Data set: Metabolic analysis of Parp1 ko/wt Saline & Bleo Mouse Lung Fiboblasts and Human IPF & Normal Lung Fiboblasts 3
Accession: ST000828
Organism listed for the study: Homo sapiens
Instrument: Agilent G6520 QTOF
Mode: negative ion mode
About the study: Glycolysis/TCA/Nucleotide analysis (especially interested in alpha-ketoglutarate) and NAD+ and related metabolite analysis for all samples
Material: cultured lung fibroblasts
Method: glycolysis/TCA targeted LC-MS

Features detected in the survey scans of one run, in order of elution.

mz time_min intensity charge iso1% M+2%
271.086 1.84 7.3e2 - - -
276.046 1.84 7.0e2 - - -
327.016 1.84 6.8e2 - - -
316.064 1.84 6.7e2 - - -
487.281 1.84 6.4e2 - - -
277.052 1.84 4.9e2 - - -
1176.236 1.86 1.0e3 1 41 -
1080.016 1.86 5.7e2 - - -
515.277 1.86 5.2e2 - - -
487.289 1.88 5.4e2 - - -
234.922 1.88 5.4e2 - - -
486.249 1.88 4.7e2 - - -
438.306 1.88 4.5e2 - - -
174.954 1.89 8.2e2 - - -
209.934 1.89 5.0e2 - - -
325.021 1.91 8.3e2 - - -
573.496 1.93 6.5e2 - - -
366.334 1.93 5.2e2 - - -
253.213 1.94 7.5e2 - - -
767.536 1.94 5.7e2 - - -
199.169 1.94 5.1e2 - - -
177.042 1.94 5.1e2 - - -
312.909 1.94 4.9e2 - - -
984.010 1.96 9.0e2 - - -
882.027 1.96 5.5e2 - - -
909.055 1.98 4.5e2 - - -
470.254 1.99 7.9e2 - - -
136.891 1.99 6.3e2 - - -
1031.015 2.01 1.2e3 - - -
171.137 2.01 1.2e3 - - -
248.044 2.01 8.8e2 - - -
197.806 2.01 6.1e2 - - -
199.804 2.01 5.7e2 - - -
423.148 2.03 8.7e2 - - -
285.097 2.04 1.1e3 - - -
581.959 2.04 8.6e2 - - -
305.021 2.04 8.6e2 - - -
572.496 2.04 7.7e2 - - -
629.555 2.06 6.4e2 - - -
389.288 2.08 9.6e2 - - -
683.582 2.08 8.7e2 - - -
208.070 2.08 8.3e2 - - -
186.970 2.08 7.2e2 - - -
243.177 2.08 6.0e2 - - -
395.271 2.09 8.8e2 - - -
173.957 2.09 6.5e2 - - -
395.276 2.11 1.0e3 - - -
445.204 2.11 8.2e2 - - -
269.242 2.11 5.2e2 - - -
209.064 2.11 5.0e2 - - -
235.178 2.11 4.8e2 - - -
439.299 2.13 1.1e3 1 32 -
573.491 2.13 8.3e2 - - -
354.855 2.13 6.4e2 - - -
675.531 2.13 6.3e2 - - -
401.322 2.13 5.1e2 - - -
603.952 2.13 5.0e2 - - -
357.122 2.13 4.9e2 - - -
396.345 2.14 6.3e2 - - -
262.058 2.14 4.5e2 - - -
727.603 2.16 8.1e2 1 58 -
357.930 2.16 5.9e2 - - -
405.311 2.16 5.6e2 - - -
173.954 2.16 5.0e2 - - -
573.498 2.16 4.6e2 - - -
1031.012 2.18 1.2e3 - - -
281.246 2.18 9.5e2 - - -
305.016 2.18 6.9e2 - - -
438.302 2.19 7.7e2 - - -
693.968 2.21 7.1e2 - - -
882.025 2.21 4.7e2 - - -
241.216 2.23 1.2e3 - - -
209.068 2.23 4.5e2 - - -
130.087 2.24 6.9e2 - - -
299.007 2.26 7.9e2 - - -
1034.988 2.26 5.9e2 - - -
728.618 2.27 5.3e2 - - -
623.570 2.29 7.1e2 1 50 -
123.013 2.29 6.6e2 - - -
315.077 2.32 9.9e2 - - -
445.197 2.32 8.0e2 - - -
245.045 2.32 6.6e2 - - -
367.338 2.32 5.5e2 - - -
142.020 2.32 5.3e2 - - -
660.544 2.32 4.7e2 - - -
269.242 2.34 6.3e2 - - -
154.943 2.36 1.0e3 - - -
347.008 2.36 8.5e2 - - -
269.247 2.36 6.6e2 - - -
371.067 2.36 6.5e2 - - -
201.033 2.36 4.6e2 - - -
225.024 2.39 8.8e2 - - -
352.854 2.39 7.3e2 - - -
92.928 2.39 6.0e2 - - -
316.072 2.39 4.9e2 - - -
183.004 2.41 8.5e2 - - -
116.070 2.41 5.3e2 - - -
235.180 2.41 5.0e2 - - -
340.990 2.41 4.5e2 - - -
330.917 2.42 7.0e2 - - -
